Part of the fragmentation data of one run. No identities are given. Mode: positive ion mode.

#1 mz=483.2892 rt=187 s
Mass: 97.0713 120.0786 139.1355 171.1293 211.1482 213.1607 215.1385 241.1590 272.1624 280.1167 287.1698 331.1680 341.1087 351.1262 379.1309 421.2773 428.2090 477.0683
Relative: 0.123 0.105 0.117 0.128 0.105 0.099 1.000 0.093 0.121 0.097 0.103 0.111 0.115 0.103 0.138 0.107 0.239 0.107

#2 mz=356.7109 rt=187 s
Mass: 120.0844 166.0999 181.1008 183.1231 197.0982 218.1333 223.1154 229.1539 230.1575 240.1446 241.1411 251.1120 277.1592 291.1610 337.1906 348.1961 356.7069
Relative: 0.024 0.044 0.021 0.029 0.022 0.025 0.063 1.000 0.120 0.109 0.038 0.021 0.026 0.025 0.032 0.024 0.024

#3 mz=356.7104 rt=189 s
Mass: 120.0802 141.0979 169.1037 183.1218 183.1494 195.1303 213.0858 223.1184 224.1114 229.1545 230.1601 240.1201 240.1476 241.1555 249.0923 291.1660 300.1682 350.1348
Relative: 0.059 0.043 0.042 0.046 0.043 0.034 0.034 0.040 0.054 1.000 0.251 0.043 0.146 0.091 0.036 0.031 0.033 0.038

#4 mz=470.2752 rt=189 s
Mass: 120.0817 127.0863 132.0802 156.0822 188.1163 195.1099 217.1337 229.1542 230.1604 245.1239 263.1505 274.1586 279.1704 360.1971 376.2318 382.2491 414.2419 470.2788
Relative: 0.102 0.138 0.046 0.045 0.062 0.061 0.209 1.000 0.132 0.107 0.045 0.047 0.110 0.050 0.103 0.072 0.043 0.130

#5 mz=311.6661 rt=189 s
Mass: 116.0701 117.0736 120.0835 153.0007 174.1298 211.1439 217.1329 218.1209 233.1261 235.1427 236.1401 245.1257 261.1269 262.0170 263.1492 264.1397 269.1215 270.1816
Relative: 1.000 0.078 0.127 0.055 0.071 0.054 0.329 0.066 0.051 0.276 0.050 0.235 0.052 0.056 0.054 0.102 0.057 0.054

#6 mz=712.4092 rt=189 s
Mass: 131.1151 136.0800 209.0912 229.1544 230.1142 234.1169 320.1696 360.1933 363.1812 376.2263 380.1518 396.2542 397.2049 428.2174 496.2457 586.7374 710.3876 712.4139
Relative: 0.101 0.112 0.142 0.105 0.156 0.100 0.126 0.165 0.112 0.101 0.106 0.119 0.144 0.111 0.100 0.115 0.128 1.000

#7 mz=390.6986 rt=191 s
Mass: 116.0696 120.0849 143.0962 143.1185 155.1166 171.1103 172.1155 182.0753 211.1500 217.1370 229.1161 229.1510 244.1288 245.1232 292.1688 332.1294 344.1755 382.1662
Relative: 0.173 0.102 0.112 0.680 0.104 1.000 0.153 0.102 0.102 0.118 0.147 0.137 0.131 0.169 0.135 0.125 0.108 0.135

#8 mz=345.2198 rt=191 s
Mass: 91.0578 116.0693 136.0709 163.0330 166.0644 205.1420 222.9861 223.1573 227.1737 229.1165 229.1574 231.0947 251.1404 255.0887 261.1288 269.1261 280.1413 297.2322
Relative: 0.430 1.000 0.231 0.215 0.434 0.187 0.255 0.215 0.211 0.255 0.562 0.211 0.359 0.207 0.179 0.247 0.199 0.203

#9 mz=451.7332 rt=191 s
Mass: 154.1551 167.0839 175.0945 189.1130 195.1401 207.1092 211.1801 212.1023 213.1057 215.1359 223.1298 239.1796 259.0822 280.1687 326.2152 331.2135 338.2218 359.2580
Relative: 0.265 0.341 0.368 0.270 0.297 0.292 0.524 0.406 0.335 1.000 0.281 0.859 0.265 0.319 0.703 0.324 0.297 0.351

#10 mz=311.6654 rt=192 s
Mass: 116.0701 117.0761 120.0789 136.0763 174.0870 191.0713 217.1308 218.1332 233.1363 234.1183 235.1450 245.1319 246.1306 246.9650 262.2127 263.0781 263.1372 311.6690
Relative: 1.000 0.062 0.101 0.120 0.030 0.036 0.312 0.039 0.032 0.046 0.153 0.138 0.077 0.040 0.051 0.038 0.221 0.065

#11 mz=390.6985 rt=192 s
Mass: 86.0931 120.0798 126.0929 143.1161 149.0234 171.1120 193.0952 217.1320 217.1546 229.1490 234.1658 244.1281 245.1387 263.1311 318.6698 345.1528 366.1605 382.1806
Relative: 0.189 0.194 0.196 1.000 0.246 0.634 0.166 0.163 0.132 0.125 0.142 0.267 0.156 0.147 0.170 0.125 0.140 0.267

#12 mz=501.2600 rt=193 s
Mass: 173.1275 183.1524 201.1233 213.0862 214.0866 215.1507 229.1562 230.1125 231.1140 233.1244 240.1651 245.1291 252.1361 261.1172 329.1826 337.2227 348.1924 365.2209
Relative: 0.055 0.047 0.035 0.059 0.020 0.021 0.025 1.000 0.069 0.048 0.026 0.050 0.033 0.028 0.020 0.059 0.021 0.035

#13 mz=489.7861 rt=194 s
Mass: 173.1276 183.1534 198.1267 201.1234 226.1163 229.1555 230.1617 243.1019 252.1269 312.1663 326.2084 327.2114 340.1611 341.1654 409.2299 425.2535 439.2977 453.2488
Relative: 0.239 0.050 0.058 0.110 0.326 0.474 0.116 0.108 0.050 0.060 1.000 0.258 0.340 0.071 0.052 0.048 0.058 0.282

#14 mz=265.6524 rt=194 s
Mass: 93.0650 114.0555 120.0798 120.1472 123.0757 124.0651 124.1155 127.0888 132.0816 155.0808 186.1074 229.1531 230.1574 243.0782 252.1396 256.1364 257.1220
Relative: 0.424 0.492 0.508 0.106 0.455 0.485 0.273 0.099 0.455 1.000 0.561 0.189 0.591 0.485 0.417 0.591 0.326

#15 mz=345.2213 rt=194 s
Mass: 110.0716 111.0746 116.0691 138.0706 178.1321 183.1483 206.1292 211.1433 223.1546 224.1593 229.1544 230.1558 234.1245 251.1489 252.1535 319.2114 330.1942
Relative: 0.229 0.021 0.041 0.026 0.129 0.029 0.034 0.032 0.320 0.036 1.000 0.141 0.026 0.599 0.069 0.030 0.040

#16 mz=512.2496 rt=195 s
Mass: 101.0735 106.0676 115.0895 173.1290 184.1463 201.1200 202.1139 215.1360 217.1308 230.1132 281.0479 317.1178 323.1244 340.1537 369.2927 395.2142 436.2297 502.2583
Relative: 0.171 0.205 0.164 1.000 0.187 0.364 0.166 0.400 0.273 0.356 0.179 0.184 0.166 0.166 0.226 0.179 0.192 0.231

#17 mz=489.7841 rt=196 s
Mass: 116.0697 173.1283 198.1210 201.1217 202.1251 203.1219 226.1213 229.1541 243.1069 295.1356 312.1671 326.2050 327.2080 328.2120 340.1602 425.2559 453.2452 454.2374
Relative: 0.054 0.299 0.063 0.151 0.057 0.051 0.085 0.441 0.042 0.043 0.051 1.000 0.174 0.073 0.206 0.062 0.190 0.046

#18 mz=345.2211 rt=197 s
Mass: 83.0589 91.0516 110.0709 116.0698 148.0535 162.1053 167.1502 178.1355 205.0819 223.1158 223.1553 224.1528 229.1541 230.1542 251.1515 275.1877 279.6945 334.2317
Relative: 0.049 0.066 0.285 0.132 0.060 0.053 0.061 0.126 0.091 0.053 0.306 0.051 1.000 0.226 0.457 0.051 0.052 0.056

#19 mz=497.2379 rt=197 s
Mass: 116.0705 117.0599 117.0802 118.0754 136.0755 230.0790 231.1117 233.1287 234.1333 248.1384 250.0862 261.1213 279.1359 355.1377 358.1378 359.1241 376.1893 377.1835
Relative: 1.000 0.055 0.081 0.095 0.149 0.150 0.068 0.155 0.207 0.053 0.077 0.108 0.087 0.055 0.231 0.062 0.086 0.053

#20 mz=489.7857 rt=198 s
Mass: 116.0709 173.1266 174.1316 181.0717 193.1339 200.1293 201.1233 210.0762 220.1122 226.1273 228.1260 229.1565 243.1031 326.2072 327.2098 340.1679 453.2500 454.2644
Relative: 0.054 0.251 0.064 0.057 0.054 0.054 0.094 0.050 0.066 0.062 0.062 0.538 0.057 1.000 0.188 0.243 0.177 0.060

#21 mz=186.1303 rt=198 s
Mass: 121.0713 143.0660 161.1059 163.1159 164.1171 175.1170 181.1243 186.1289
Relative: 0.242 0.274 0.153 0.750 0.161 0.246 0.343 1.000

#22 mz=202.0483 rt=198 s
Mass: 87.0314 187.0999 202.0487
Relative: 0.111 0.072 1.000

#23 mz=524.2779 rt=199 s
Mass: 120.0842 129.0680 167.1193 171.1492 199.1435 200.1442 217.1367 228.1615 229.1583 244.1232 245.1126 247.1021 282.1384 395.1534 425.2153 425.7150 480.2493 522.5955
Relative: 0.139 0.109 0.129 1.000 0.974 0.299 0.124 0.109 0.126 0.131 0.368 0.141 0.113 0.147 0.539 0.281 0.436 0.773

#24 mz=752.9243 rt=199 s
Mass: 181.0959 215.1394 216.1425 226.1227 312.1629 316.1869 340.1609 341.1581 391.2235 409.2462 425.2583 453.2422 545.2942 635.3582 636.3544 638.3549 653.3569 654.3607
Relative: 0.091 1.000 0.140 0.156 0.084 0.138 0.285 0.143 0.085 0.095 0.094 0.183 0.134 0.269 0.124 0.132 0.999 0.244

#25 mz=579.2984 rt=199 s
Mass: 141.1048 167.0833 169.1014 195.0823 207.1125 212.1042 229.1544 230.1563 231.1634 235.1040 238.1194 309.1482 401.1784 419.1630 440.2473 441.2538 534.2129 570.7895
Relative: 0.082 0.127 0.060 0.050 0.048 0.137 1.000 0.097 0.049 0.053 0.053 0.113 0.048 0.056 0.156 0.049 0.093 0.059

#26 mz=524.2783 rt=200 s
Mass: 171.1473 195.1074 199.1438 217.1331 245.1103 246.1110 296.1870 395.1599 425.2126 425.7080 426.2099 441.7578 449.2485 480.2592 508.2419 509.2453 522.5564 522.5963
Relative: 0.730 0.073 1.000 0.072 0.446 0.099 0.095 0.115 0.895 0.392 0.069 0.075 0.102 0.181 0.141 0.078 0.077 0.325

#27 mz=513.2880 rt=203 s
Mass: 101.0712 120.0806 171.1477 180.1167 195.1107 197.1247 199.1450 212.1456 217.1271 245.1130 246.1123 261.1599 342.1766 355.1656 405.2186 427.2783 455.2633 472.2987
Relative: 0.042 0.068 0.218 0.041 0.045 0.057 0.178 0.054 0.067 1.000 0.118 0.058 0.117 0.045 0.059 0.103 0.125 0.051

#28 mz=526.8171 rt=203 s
Mass: 116.0765 163.0583 171.1123 171.1480 183.1534 199.1451 202.1284 226.1579 229.1553 239.1133 240.1481 245.1133 369.2410 410.2471 442.2726 446.6889 523.6092 526.8137
Relative: 0.088 0.109 0.124 0.122 0.145 0.168 0.094 0.104 1.000 0.098 0.102 0.107 0.091 0.116 0.102 0.119 0.093 0.142

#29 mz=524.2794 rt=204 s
Mass: 137.0815 169.1307 171.1499 183.1528 191.1175 199.1422 227.0999 229.1470 273.1495 299.1700 349.2503 375.0842 376.0737 411.2473 455.2559 472.2304 522.5944 522.6450
Relative: 0.174 0.148 0.319 0.137 0.140 0.702 0.253 0.760 0.158 0.150 0.150 0.177 0.148 0.153 0.179 0.137 1.000 0.137

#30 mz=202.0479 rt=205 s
Mass: 116.9705 183.0266 202.0494
Relative: 0.088 0.117 1.000

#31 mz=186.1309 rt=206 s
Mass: 123.9471 145.0966 163.1160 181.1237 186.1303
Relative: 0.137 0.100 0.511 0.284 1.000

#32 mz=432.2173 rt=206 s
Mass: 116.0621 120.0615 120.0812 169.1015 189.0726 200.0644 208.1165 223.1086 227.1048 251.1344 280.1497 298.1394 323.1459 346.1435 370.2238 384.1386 397.2020 425.1861
Relative: 0.146 0.168 1.000 0.171 0.163 0.160 0.144 0.886 0.303 0.144 0.192 0.146 0.138 0.138 0.184 0.149 0.160 0.135

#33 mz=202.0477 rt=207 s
Mass: 134.0391 148.0167 166.9560 174.0650 202.0479
Relative: 0.074 0.083 0.085 0.123 1.000

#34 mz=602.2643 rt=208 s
Mass: 215.0889 217.1339 226.1217 242.1131 245.1278 267.0615 274.1344 340.1446 360.1922 361.1874 397.1111 460.2072 462.2774 487.2044 488.2049 594.9184 599.3286 602.2701
Relative: 0.146 0.676 0.135 0.127 0.424 0.137 0.139 0.210 0.938 0.220 0.119 0.162 0.119 0.486 0.143 0.139 0.143 1.000

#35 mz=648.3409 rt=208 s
Mass: 104.0522 162.0869 163.0970 173.1288 217.1362 218.1323 244.1302 245.1244 261.1204 261.1616 289.1531 290.1496 326.2112 360.1922 361.1873 566.6564 645.3936 648.3463
Relative: 0.158 0.182 0.227 0.165 0.419 0.225 0.187 0.490 0.187 0.467 0.414 0.242 0.189 1.000 0.258 0.182 0.179 0.806

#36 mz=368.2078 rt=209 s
Mass: 116.0700 120.0798 121.0847 183.1417 185.1645 186.1643 213.1583 217.1362 233.1369 245.1279 250.0246 257.1935 261.1187 263.1301 278.1534 334.2257 344.1683 358.2197
Relative: 1.000 0.389 0.099 0.095 0.451 0.177 0.389 0.366 0.137 0.230 0.078 0.088 0.143 0.083 0.125 0.081 0.092 0.086

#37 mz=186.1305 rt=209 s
Mass: 98.1022 124.0832 140.1046 163.0897 163.1161 164.1080 167.1105 181.1142 186.1338
Relative: 0.075 0.167 0.062 0.132 0.532 0.109 0.192 0.152 1.000

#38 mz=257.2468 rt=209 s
Mass: 113.1286 177.1479 187.1664 195.9951 257.2508
Relative: 0.208 0.233 0.354 0.217 1.000

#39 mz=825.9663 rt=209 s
Mass: 207.0955 217.0762 226.0895 229.9286 245.1304 247.9319 264.1708 276.9189 300.1938 306.9070 308.1710 360.1875 411.1809 469.9311 521.7352 768.4053 822.4405 825.9621
Relative: 0.057 0.069 0.078 0.076 0.104 0.064 0.058 0.060 0.108 0.069 0.060 0.136 0.059 0.058 0.088 0.064 0.087 1.000

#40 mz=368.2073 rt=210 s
Mass: 86.0894 116.0726 117.0790 120.0805 128.0729 136.0747 140.0701 207.0916 211.1565 213.1627 217.1241 233.1259 234.1316 245.1286 246.1365 261.1233 315.1995 351.1021
Relative: 0.126 1.000 0.129 0.413 0.111 0.146 0.146 0.109 0.122 0.257 0.126 0.197 0.116 0.111 0.193 0.161 0.111 0.129

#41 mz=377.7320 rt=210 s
Mass: 120.0785 132.1022 169.1384 223.1328 229.1556 230.1608 231.1556 263.1458 264.1592 265.1635 282.1975 283.0945 304.2227 321.2132 337.2246 355.1996 362.2054 367.2845
Relative: 0.276 0.256 0.167 0.246 1.000 0.394 0.212 0.236 0.365 0.611 0.305 0.232 0.360 0.222 0.167 0.232 0.261 0.217

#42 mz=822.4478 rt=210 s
Mass: 173.1285 201.1238 217.1302 245.1287 246.1281 261.1243 263.1362 274.1035 292.1044 300.1904 360.1941 361.1901 362.1960 409.1922 464.2607 523.2515 524.2598 707.3818
Relative: 0.291 0.496 0.253 0.850 0.328 0.212 0.281 0.150 0.137 0.560 1.000 0.255 0.144 0.218 0.130 0.258 0.219 0.120

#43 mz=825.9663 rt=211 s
Mass: 201.1279 245.1311 246.1348 263.1387 274.0922 300.1910 301.1952 360.1923 361.1907 446.1804 474.9111 523.2465 581.9318 707.3630 822.4409 823.4446 824.4446 825.9584
Relative: 0.388 0.428 0.323 0.399 0.244 0.365 0.152 0.870 0.258 0.126 0.129 0.117 0.145 0.137 0.683 0.742 0.385 1.000

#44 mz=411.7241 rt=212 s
Mass: 116.0433 116.0714 120.0827 173.1284 201.0940 201.1249 217.1024 217.1260 235.1397 255.1674 261.1114 263.1396 300.1888 303.1712 333.1601 360.1928 391.1588 408.1953
Relative: 0.095 1.000 0.265 0.932 0.092 0.572 0.108 0.111 0.194 0.087 0.120 0.100 0.293 0.090 0.086 0.410 0.083 0.083

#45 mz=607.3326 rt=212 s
Mass: 155.0827 183.1495 185.1647 213.0886 213.1580 217.1345 230.1117 231.1147 233.1318 240.1662 246.1234 261.1229 337.2271 365.2248 376.2455 408.1860 592.3599 594.3268
Relative: 0.037 0.078 0.122 0.031 0.053 0.100 1.000 0.123 0.030 0.033 0.030 0.043 0.097 0.073 0.035 0.032 0.033 0.075

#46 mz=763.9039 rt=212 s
Mass: 183.1529 213.0899 217.1413 230.1141 231.1117 235.1450 244.1288 245.1307 246.1105 263.1402 300.1154 317.1471 331.1845 507.2601 529.2828 609.3295 656.3230 692.3552
Relative: 0.063 0.111 0.072 0.089 0.060 0.109 1.000 0.152 0.055 0.068 0.072 0.054 0.057 0.074 0.057 0.085 0.092 0.067

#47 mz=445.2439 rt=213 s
Mass: 116.0734 136.0762 155.0820 217.1330 229.1545 230.1559 235.1427 236.1466 245.1263 263.1383 264.1395 286.1772 302.1484 360.1902 383.1846 383.2268 384.2274 399.2050
Relative: 0.107 0.412 0.126 0.390 1.000 0.148 0.937 0.159 0.290 0.613 0.112 0.378 0.110 0.092 0.098 0.486 0.126 0.223

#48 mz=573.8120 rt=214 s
Mass: 171.1482 172.1457 199.1128 199.1436 200.1461 217.1394 227.0988 230.1157 245.1110 296.1963 342.1814 344.1788 474.7434 475.2436 480.2573 481.2652 508.2309 573.8125
Relative: 1.000 0.108 0.104 0.770 0.155 0.161 0.236 0.217 0.156 0.161 0.179 0.518 0.370 0.424 0.168 0.127 0.173 0.201

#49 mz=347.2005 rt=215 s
Mass: 171.1260 171.1507 172.1449 192.1106 195.1141 199.1437 221.1217 236.1159 251.0929 285.1206 301.1239 311.0608 313.0083 313.1177 320.2186 331.0506 334.1667 347.1992
Relative: 0.119 1.000 0.200 0.104 0.081 0.292 0.065 0.074 0.060 0.102 0.046 0.068 0.081 0.106 0.054 0.057 0.200 0.057

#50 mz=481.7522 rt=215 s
Mass: 120.0818 171.1132 173.1288 199.1047 217.1338 223.1052 224.1055 227.1016 245.1287 268.1598 280.1550 322.1960 326.1688 334.6641 387.2265 388.2593 415.2353 444.2391
Relative: 0.697 0.456 0.110 0.128 0.143 1.000 0.138 0.294 0.236 0.100 0.093 0.075 0.181 0.097 0.082 0.080 0.097 0.083

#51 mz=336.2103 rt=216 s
Mass: 86.0983 98.0571 120.0804 126.0560 132.1017 133.1046 167.1187 169.1330 171.1473 172.1559 183.1297 195.1161 199.1448 217.1289 245.1249 279.1748 294.1788 296.2012
Relative: 0.386 0.334 1.000 0.397 0.876 0.321 0.177 0.226 0.991 0.161 0.242 0.435 0.773 0.186 0.159 0.256 0.345 0.182

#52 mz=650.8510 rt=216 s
Mass: 173.1268 201.1180 213.0792 217.1380 230.1116 231.1017 245.1296 252.1352 261.1579 300.1899 337.2223 360.2028 365.2169 463.2559 464.2730 594.3215 609.3516 648.3417
Relative: 0.259 0.299 0.088 0.091 1.000 0.113 0.138 0.135 0.115 0.397 0.113 0.108 0.136 0.244 0.106 0.311 0.126 0.103

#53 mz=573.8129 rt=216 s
Mass: 171.1470 172.1540 193.0592 197.0885 197.1305 199.1424 213.0915 214.1191 245.1199 261.1577 267.1631 272.0760 289.1521 326.1779 425.2381 425.9442 474.7440 475.2433
Relative: 0.852 0.215 0.305 0.238 0.229 1.000 0.215 0.269 0.238 0.233 0.305 0.282 0.430 0.251 0.242 0.220 0.332 0.238

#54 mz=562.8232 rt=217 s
Mass: 118.0850 162.0770 171.1496 199.1442 213.0872 227.0921 229.1498 230.1126 231.1167 245.1289 247.1359 261.1585 289.1630 338.2263 344.1798 365.2181 399.2056 533.2733
Relative: 0.091 0.070 0.113 0.136 0.089 0.084 0.083 1.000 0.070 0.083 0.073 0.221 0.113 0.072 0.188 0.142 0.093 0.070

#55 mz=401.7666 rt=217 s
Mass: 116.0703 212.1397 223.1512 229.1564 235.0975 236.1464 253.2337 261.1317 277.1314 279.0641 288.1683 291.2301 302.0948 310.1999 318.9930 342.1780 364.2342 400.1916
Relative: 0.904 0.203 0.450 1.000 0.214 0.218 0.173 0.214 0.244 0.247 0.207 0.199 0.159 0.170 0.162 0.196 0.247 0.192

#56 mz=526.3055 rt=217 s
Mass: 120.0724 154.0665 171.0946 181.0926 215.1375 227.1553 245.1254 268.1466 282.2087 295.1410 312.1671 313.1672 395.2301 413.2175 480.2979 523.6146 524.5953 526.3013
Relative: 0.112 0.112 0.369 0.156 0.390 0.206 0.140 0.110 0.106 0.136 0.239 0.177 0.186 0.145 0.140 0.174 0.115 1.000

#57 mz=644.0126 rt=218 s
Mass: 116.0711 183.1472 199.1471 201.1492 205.1174 211.1450 217.1370 223.1321 244.1276 245.1811 249.1271 300.1836 342.2279 382.2589 399.1805 489.3176 504.9975 644.0063
Relative: 0.479 0.410 0.179 0.227 0.272 0.890 0.241 0.210 0.248 0.369 0.193 0.190 0.424 0.183 0.186 0.190 0.193 1.000

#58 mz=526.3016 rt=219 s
Mass: 117.0863 159.0958 169.1279 171.0915 172.0958 187.1067 195.0891 195.1178 215.1435 267.1358 298.1777 339.1866 341.1298 377.0465 468.2358 523.6014 524.5905 526.2945
Relative: 0.223 0.275 0.291 0.283 0.234 0.234 0.257 0.234 0.204 0.223 0.253 0.226 0.204 0.204 0.279 0.291 0.381 1.000

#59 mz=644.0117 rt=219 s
Mass: 116.0681 173.0764 183.1525 186.0662 199.1401 232.1299 235.0712 240.1131 244.1394 278.0791 329.1295 332.1537 339.2351 342.2308 373.1544 378.2375 635.2899 644.0024
Relative: 0.298 0.209 0.157 0.143 0.146 0.151 0.141 0.174 0.198 0.143 0.212 0.143 0.176 0.218 0.151 0.141 0.141 1.000

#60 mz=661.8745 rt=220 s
Mass: 185.0916 213.1173 215.1491 216.1436 228.1448 244.1316 245.0390 245.1143 246.1123 247.1305 255.1391 280.1678 298.1710 360.1867 368.0792 472.2999 496.3144 661.8810
Relative: 0.068 0.065 0.052 0.060 0.050 0.073 0.051 1.000 0.055 0.059 0.052 0.050 0.095 0.071 0.055 0.055 0.110 0.048

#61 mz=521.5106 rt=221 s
Mass: 116.0742 117.0725 118.0740 174.9927 175.1063 203.0721 243.0064 263.0067 272.1060 275.1516 284.1301 356.9153 391.1918 400.1870 414.1989 421.0679 504.2521 519.3314
Relative: 1.000 0.593 0.839 0.729 0.481 0.506 0.667 0.469 0.457 0.519 0.691 0.519 0.481 0.506 0.654 0.704 0.531 0.876

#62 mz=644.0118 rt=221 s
Mass: 116.0702 182.0674 211.1489 212.0988 217.1323 245.1818 263.1400 319.1958 331.1273 387.1240 391.2223 405.2324 442.2424 475.2847 486.7551 532.5883 589.6113 644.0142
Relative: 0.162 0.247 0.173 0.167 0.147 0.131 0.155 0.129 0.175 0.152 0.131 0.126 0.155 0.170 0.162 0.165 0.155 1.000

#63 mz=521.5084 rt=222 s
Mass: 156.0769 167.0741 171.1573 217.0787 234.9657 239.1209 243.0778 244.1409 260.0361 271.0874 297.2233 297.3282 320.9191 379.0404 446.2913 498.5095 502.4698 516.3213
Relative: 0.826 0.942 1.000 0.710 0.710 0.652 0.609 0.696 0.681 0.638 0.753 0.652 0.667 0.898 0.667 0.812 0.638 0.638

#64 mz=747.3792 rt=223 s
Mass: 116.0724 183.1504 233.1284 234.1269 261.0865 261.1252 262.1277 279.1337 372.1950 376.1856 377.1979 469.2375 489.2794 604.3024 605.3096 632.3102 633.3082 747.3755
Relative: 0.100 0.096 1.000 0.167 0.053 0.334 0.079 0.143 0.116 0.779 0.188 0.083 0.075 0.088 0.083 0.411 0.199 0.588

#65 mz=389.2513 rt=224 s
Mass: 116.0715 141.0510 229.0326 243.1515 245.1524 268.9927 306.1003 309.1974 326.1910 343.1766 387.2003 387.2260 389.2499
Relative: 0.096 0.129 0.077 0.110 0.033 0.093 0.100 0.093 0.058 0.066 0.083 0.060 1.000

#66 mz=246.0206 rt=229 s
Mass: 109.0294 114.9560 120.0239 172.0095 173.0020 184.0198 228.0097 228.9841 229.0072
Relative: 0.140 0.149 0.143 0.146 0.115 0.235 1.000 0.169 0.135

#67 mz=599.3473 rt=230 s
Mass: 171.1318 197.1259 198.1325 230.1106 263.1403 279.1682 280.1653 296.2059 297.1945 331.1601 342.1809 360.2001 367.1451 376.2166 460.2773 473.2719 474.2801 572.3510
Relative: 0.052 0.111 0.058 0.121 0.068 0.056 0.079 0.142 0.054 0.128 0.124 0.122 0.064 0.073 0.058 1.000 0.353 0.155

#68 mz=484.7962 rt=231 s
Mass: 86.0951 132.1024 133.1042 156.0771 171.1147 197.1272 199.1110 229.1568 279.1718 280.1631 298.1847 300.1909 342.1842 376.2280 397.2416 398.2455 473.2694 478.3100
Relative: 0.188 1.000 0.105 0.072 0.140 0.165 0.075 0.077 0.152 0.072 0.164 0.079 0.121 0.129 0.308 0.188 0.336 0.187

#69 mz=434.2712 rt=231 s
Mass: 86.0957 120.0791 132.0996 133.1038 169.1319 195.1099 197.1268 279.1654 294.1815 295.1819 296.1948 342.1758 360.1933 376.2216 377.2191 393.2469 395.2645 396.2724
Relative: 0.176 0.146 0.773 0.165 1.000 0.153 0.409 0.320 0.212 0.220 0.712 0.388 0.189 0.208 0.195 0.451 0.947 0.405

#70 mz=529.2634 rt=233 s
Mass: 197.1662 227.1178 229.1541 245.0901 247.1382 255.1095 256.1114 256.2551 283.1043 284.1079 294.8172 305.0830 380.1615 381.1410 485.3127 486.2239 511.2629 513.2971
Relative: 0.071 0.856 0.156 0.064 0.096 0.681 0.328 0.088 1.000 0.120 0.092 0.083 0.289 0.088 0.070 0.076 0.269 0.123

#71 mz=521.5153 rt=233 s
Mass: 177.1129 270.3100 276.8731 327.1953 377.9903 424.4705 433.9590 453.2475 480.0995
Relative: 0.523 0.477 0.570 0.570 1.000 0.907 0.454 0.547 0.919

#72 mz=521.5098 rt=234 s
Mass: 115.0838 181.0837 261.1052 275.0822 279.1748 281.1721 308.1734 321.0264 327.2129 328.1266 341.9257 349.1667 361.1981 391.0493 395.2624 410.2379 433.9438 505.2391
Relative: 0.695 0.598 0.585 0.500 0.792 0.268 0.549 0.512 0.866 0.427 0.549 0.500 0.585 0.439 0.183 0.549 1.000 0.610

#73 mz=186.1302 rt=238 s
Mass: 77.0047 93.0275 99.0629 105.9331 127.0931 133.0563 145.1004 159.1209 161.9669 163.1146 164.1139 167.1461 168.1133 172.0916 181.0872 181.1255 182.1370 186.1303
Relative: 0.051 0.032 0.131 0.034 0.096 0.045 0.160 0.044 0.036 0.922 0.247 0.050 0.048 0.058 0.049 0.338 0.039 1.000

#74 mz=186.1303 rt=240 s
Mass: 93.0385 99.0609 103.0582 120.0474 127.0943 145.1021 146.1076 162.0040 163.1151 164.1149 165.1184 165.9881 181.1250 182.1255 186.1293
Relative: 0.037 0.107 0.124 0.089 0.174 0.069 0.049 0.087 0.924 0.185 0.050 0.055 0.208 0.059 1.000

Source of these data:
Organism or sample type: Staphylococcus aureus
Mass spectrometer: maXis
Study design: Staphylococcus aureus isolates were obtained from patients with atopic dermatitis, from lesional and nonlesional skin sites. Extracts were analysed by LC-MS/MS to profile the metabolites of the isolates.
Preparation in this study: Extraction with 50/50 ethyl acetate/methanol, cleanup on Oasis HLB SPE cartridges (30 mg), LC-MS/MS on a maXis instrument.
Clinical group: atopic dermatitis
Extract: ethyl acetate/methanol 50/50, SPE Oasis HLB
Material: bacterial isolate extract
Dataset: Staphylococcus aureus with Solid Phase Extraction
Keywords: metabolomics, LC-MS
